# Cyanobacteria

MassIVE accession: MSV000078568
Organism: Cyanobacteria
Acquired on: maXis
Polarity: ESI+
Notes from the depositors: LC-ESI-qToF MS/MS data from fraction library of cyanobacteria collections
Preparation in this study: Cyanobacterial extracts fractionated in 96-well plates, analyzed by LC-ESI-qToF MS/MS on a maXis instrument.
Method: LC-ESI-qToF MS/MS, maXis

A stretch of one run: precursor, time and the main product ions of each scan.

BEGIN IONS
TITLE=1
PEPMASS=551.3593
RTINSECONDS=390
551.353 100
549.308 8
287.158 8
215.092 8
369.236 8
218.083 7
214.998 6
351.118 6
369.194 6
432.116 6
436.238 6
520.041 6
263.107 6
302.138 6
319.154 6
533.245 6
157.078 6
143.086 6
199.092 6
171.066 5
344.840 5
156.072 5
200.919 5
228.091 5
549.854 5
350.205 5
443.221 5
538.221 5
END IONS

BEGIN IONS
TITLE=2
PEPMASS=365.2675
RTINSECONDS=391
363.250 100
365.266 74
219.039 13
190.982 10
205.082 10
333.255 9
347.128 8
324.137 8
358.989 8
257.119 8
141.069 8
207.108 8
237.078 8
338.808 7
109.050 7
276.149 7
347.257 7
259.054 7
301.208 6
226.953 6
END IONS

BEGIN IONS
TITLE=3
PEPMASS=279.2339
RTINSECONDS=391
149.022 100
150.026 13
263.237 13
279.231 11
239.099 8
163.172 7
277.172 7
151.118 7
262.126 7
141.088 7
167.029 7
204.142 7
277.143 7
202.043 7
121.024 6
121.097 6
173.055 6
205.088 6
211.099 6
151.072 6
181.117 6
123.124 6
95.081 6
221.114 6
119.078 6
179.137 6
253.076 6
94.071 6
END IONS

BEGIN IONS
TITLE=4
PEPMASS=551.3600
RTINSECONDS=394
551.354 100
201.075 6
243.118 5
425.217 5
401.044 4
251.095 4
272.973 4
271.075 4
287.154 4
489.506 4
549.240 4
538.243 4
410.139 4
155.063 3
315.162 3
317.169 3
341.138 3
415.209 3
140.080 3
317.144 3
511.326 3
526.962 3
156.007 3
241.107 3
332.663 3
415.963 3
223.149 3
306.962 3
END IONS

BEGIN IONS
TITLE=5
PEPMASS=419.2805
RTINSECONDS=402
419.277 100
147.118 10
123.113 8
208.099 8
177.137 8
277.215 8
289.155 8
205.886 7
239.121 7
160.844 7
359.242 7
375.300 7
151.969 7
303.142 7
171.061 7
294.220 7
341.210 7
372.206 6
149.124 6
198.111 6
250.184 6
330.138 6
389.007 6
241.073 6
247.212 6
300.852 6
338.246 6
375.180 6
END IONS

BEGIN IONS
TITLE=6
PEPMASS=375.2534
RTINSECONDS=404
375.248 100
373.287 11
284.203 8
372.325 7
154.005 7
259.186 7
174.128 7
191.103 7
276.182 7
295.174 7
122.097 6
279.161 6
149.136 6
187.041 6
278.854 6
143.081 6
318.127 6
159.118 6
235.182 6
351.382 6
373.226 6
173.011 6
223.131 6
240.181 6
232.164 6
258.181 6
182.080 6
358.858 5
END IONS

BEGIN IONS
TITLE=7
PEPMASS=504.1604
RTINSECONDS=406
286.091 100
504.153 69
196.094 25
128.069 22
287.094 21
240.085 17
168.062 11
305.191 11
234.081 9
365.208 9
399.895 8
296.175 8
373.097 8
183.013 7
475.225 7
166.086 7
398.803 7
430.214 7
140.069 7
229.120 7
349.973 7
152.069 7
404.795 7
151.099 6
247.129 6
432.860 6
433.187 6
188.088 6
END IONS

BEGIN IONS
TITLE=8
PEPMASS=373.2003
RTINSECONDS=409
373.199 100
371.162 15
345.174 12
91.055 10
248.898 10
184.040 10
371.257 10
122.095 9
371.227 9
164.056 9
203.179 9
294.175 9
198.183 9
154.051 8
331.220 8
300.173 8
329.211 8
251.013 8
220.931 7
271.879 7
353.220 7
116.073 7
141.062 7
END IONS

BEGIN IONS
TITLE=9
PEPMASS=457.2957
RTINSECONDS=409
457.292 100
455.322 12
455.357 7
425.159 7
376.237 7
413.212 7
414.237 6
422.369 6
364.186 6
377.214 6
443.212 6
270.149 6
334.164 6
455.280 4
END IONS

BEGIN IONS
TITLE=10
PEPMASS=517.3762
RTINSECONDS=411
300.142 100
221.129 66
171.100 60
210.138 51
298.127 49
107.964 47
271.171 45
471.246 45
172.059 44
515.263 44
392.216 43
117.063 41
307.119 41
358.270 41
384.181 41
471.164 40
END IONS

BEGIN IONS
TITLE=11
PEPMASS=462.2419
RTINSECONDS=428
462.237 100
394.233 5
177.091 4
436.068 3
251.177 3
375.161 3
135.080 3
334.692 3
250.177 2
460.281 2
219.130 2
372.257 2
427.350 2
146.096 2
259.157 2
416.846 2
168.085 2
198.094 2
401.204 2
164.107 2
431.223 2
166.091 2
189.086 2
226.948 2
244.049 2
356.126 2
385.248 2
229.103 2
END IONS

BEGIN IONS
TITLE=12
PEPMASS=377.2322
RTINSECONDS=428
377.229 100
155.081 36
147.116 16
109.073 15
375.249 10
317.163 9
174.031 8
190.084 8
301.139 7
318.177 7
340.099 7
349.193 7
177.962 6
198.983 6
337.221 6
251.171 6
128.068 6
156.087 6
119.083 6
200.006 6
232.101 6
280.879 6
375.293 6
127.029 6
250.150 6
283.722 6
370.216 6
375.135 5
END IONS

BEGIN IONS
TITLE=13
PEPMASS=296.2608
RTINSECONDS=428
142.084 100
278.240 49
269.143 46
230.077 44
265.138 42
227.950 40
253.248 40
190.130 39
131.096 38
163.152 37
253.137 36
176.148 35
219.098 35
289.162 34
177.159 33
161.129 33
223.176 33
238.897 33
91.057 32
194.955 31
279.231 31
214.911 30
233.221 28
277.258 28
121.099 25
226.944 22
END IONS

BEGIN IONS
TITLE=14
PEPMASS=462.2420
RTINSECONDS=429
462.237 100
162.090 8
244.056 6
460.280 6
356.115 5
426.257 5
128.074 5
185.114 4
224.129 4
257.152 4
137.067 4
429.118 4
459.054 4
147.070 4
204.123 4
219.101 4
396.340 4
243.127 4
328.842 4
431.277 4
200.094 4
282.001 4
168.145 4
215.174 4
353.180 3
177.093 3
244.133 3
413.152 3
END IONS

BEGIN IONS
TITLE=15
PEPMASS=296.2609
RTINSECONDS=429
296.258 100
142.085 15
255.263 12
214.914 8
219.042 7
187.083 6
233.227 5
139.072 5
263.236 5
113.094 5
149.102 5
265.213 5
277.209 5
235.155 5
244.756 5
161.132 4
160.136 4
162.018 4
272.924 4
279.254 4
213.016 4
143.089 4
257.242 4
158.965 4
223.171 4
END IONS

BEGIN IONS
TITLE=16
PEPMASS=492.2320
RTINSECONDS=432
492.226 100
488.371 9
200.107 8
201.068 8
373.186 8
490.290 8
195.096 8
472.180 8
426.342 7
488.133 7
149.094 7
197.072 7
272.210 7
395.091 7
355.187 7
288.914 7
489.805 7
END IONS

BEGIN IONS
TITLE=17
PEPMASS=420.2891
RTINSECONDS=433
386.266 100
166.039 30
387.269 21
420.285 18
103.053 17
190.086 15
258.141 12
148.076 11
180.100 10
184.051 9
147.079 8
388.261 8
232.170 7
398.155 7
168.040 7
356.255 7
261.173 7
355.245 7
193.822 6
365.201 6
386.206 6
418.213 6
131.048 6
143.147 6
229.108 6
235.149 6
242.122 6
374.232 6
END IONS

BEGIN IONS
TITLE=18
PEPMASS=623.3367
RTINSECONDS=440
623.328 100
278.207 10
298.176 9
620.449 8
504.222 7
283.138 6
330.144 6
549.770 6
364.139 6
546.796 6
347.235 6
364.212 5
551.278 5
577.773 5
325.152 5
188.115 5
235.115 5
444.847 5
430.916 5
606.280 5
524.092 5
212.103 4
403.211 4
407.258 4
466.725 4
510.881 4
331.122 4
469.201 4
END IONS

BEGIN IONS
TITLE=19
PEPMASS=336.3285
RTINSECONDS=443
319.298 100
301.286 41
302.292 16
175.146 16
221.222 15
137.128 12
235.239 12
205.193 12
320.305 11
128.105 11
95.086 10
140.104 10
161.132 10
252.232 10
91.053 10
198.183 9
240.233 9
147.118 9
149.127 9
170.155 9
266.250 9
135.112 8
181.154 8
217.190 8
98.088 8
250.953 8
276.281 8
254.245 8
END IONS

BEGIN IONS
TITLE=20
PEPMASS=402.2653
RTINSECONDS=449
182.077 100
236.161 30
183.081 19
189.088 15
399.303 10
138.089 10
304.182 10
188.087 9
400.315 9
303.175 8
137.078 7
157.115 7
178.127 7
289.148 7
237.163 7
272.115 7
329.899 7
273.144 6
187.115 6
234.094 6
280.079 6
371.983 6
182.131 5
286.173 5
139.092 5
221.117 5
237.069 5
219.109 5
END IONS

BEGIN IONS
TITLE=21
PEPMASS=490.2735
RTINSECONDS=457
490.270 100
392.308 13
278.204 10
488.364 9
488.257 8
432.703 8
213.082 8
288.917 7
368.147 7
451.315 6
164.071 6
263.126 6
185.052 6
144.073 6
199.075 5
354.246 5
200.076 5
259.157 5
360.213 5
262.174 5
349.255 5
194.122 5
319.221 5
309.191 5
420.233 5
487.288 5
207.991 4
405.244 4
END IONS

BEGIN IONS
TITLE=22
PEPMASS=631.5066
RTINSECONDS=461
262.177 100
392.312 53
263.180 23
629.416 10
393.319 10
216.094 8
210.115 8
295.132 7
612.112 7
262.220 7
263.125 7
260.097 7
479.366 6
215.121 6
391.248 6
220.931 6
117.070 6
170.957 6
165.067 5
264.830 5
317.172 5
390.297 5
394.315 5
408.279 5
458.195 5
495.301 5
261.144 5
359.258 5
END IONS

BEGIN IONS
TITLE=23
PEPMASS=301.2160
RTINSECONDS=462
283.286 100
219.212 96
284.262 95
109.098 77
255.088 75
95.861 73
157.098 73
195.025 71
135.118 70
254.174 68
186.031 66
267.210 66
279.237 66
263.210 64
END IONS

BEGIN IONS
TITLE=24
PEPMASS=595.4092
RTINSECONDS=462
317.179 100
335.188 52
318.181 34
459.183 11
301.200 10
319.182 9
336.194 8
323.194 8
291.112 7
299.185 7
317.053 6
317.686 6
321.170 6
302.211 6
289.152 6
535.245 6
359.292 6
512.277 6
405.197 6
311.134 6
475.079 5
521.368 5
231.107 5
263.173 5
317.248 5
320.803 5
331.181 5
226.951 5
END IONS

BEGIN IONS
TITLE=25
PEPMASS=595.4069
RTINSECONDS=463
317.179 100
335.185 34
318.184 19
336.190 19
262.181 16
595.404 11
410.309 11
529.072 10
459.167 10
575.495 9
468.125 9
338.201 9
352.896 9
391.178 9
324.195 9
553.478 9
377.146 8
412.134 8
306.137 8
317.135 8
496.215 8
151.082 8
449.487 8
156.072 8
276.120 8
202.052 8
283.860 8
383.130 8
END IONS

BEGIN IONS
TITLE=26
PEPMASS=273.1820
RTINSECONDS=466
273.178 100
230.219 30
229.212 18
212.212 11
231.217 8
248.230 7
271.197 7
211.207 5
247.229 5
271.325 5
204.168 5
117.087 4
230.252 4
243.204 4
244.102 4
271.253 4
173.152 4
241.113 4
250.232 4
123.115 4
176.153 4
235.152 4
END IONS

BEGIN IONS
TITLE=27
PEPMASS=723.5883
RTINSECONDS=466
374.301 100
495.372 21
285.171 19
287.124 18
303.183 18
375.305 18
267.162 14
277.301 6
318.195 6
721.477 6
496.370 5
253.194 5
374.398 5
419.185 5
721.460 5
215.063 5
241.117 5
504.173 5
105.027 5
362.248 5
498.380 5
182.073 4
369.160 4
324.252 4
375.180 4
513.388 4
128.074 4
449.203 4
END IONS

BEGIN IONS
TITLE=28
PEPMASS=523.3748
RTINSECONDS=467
273.179 100
523.370 70
274.182 19
157.065 16
342.213 15
521.310 13
250.092 13
360.254 13
137.121 12
146.104 11
335.173 10
459.026 10
363.328 10
521.254 10
221.100 10
229.096 9
242.732 9
297.179 9
313.170 9
283.152 9
285.165 9
295.156 9
439.245 9
520.445 9
209.078 9
271.187 9
363.226 9
207.091 9
END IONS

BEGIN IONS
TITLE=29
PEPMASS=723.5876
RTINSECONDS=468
374.301 100
375.303 42
287.120 19
721.502 13
721.460 12
409.147 11
285.173 11
267.160 10
400.318 9
185.070 9
303.187 9
721.368 9
128.067 8
324.183 8
394.351 8
322.209 8
275.169 7
655.274 7
261.147 7
384.138 7
513.371 7
114.055 6
451.318 6
478.245 6
194.083 6
317.210 6
374.236 6
241.110 6
END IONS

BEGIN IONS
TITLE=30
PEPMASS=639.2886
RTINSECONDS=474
639.283 100
637.305 30
580.257 30
551.223 25
579.262 19
479.208 15
608.273 13
464.184 12
578.266 10
331.180 10
182.075 10
621.385 9
210.017 9
577.270 9
347.265 8
278.147 8
226.951 8
278.981 8
312.156 8
331.289 8
425.156 8
526.255 8
625.271 8
432.219 8
436.866 8
513.232 8
244.908 8
332.196 8
END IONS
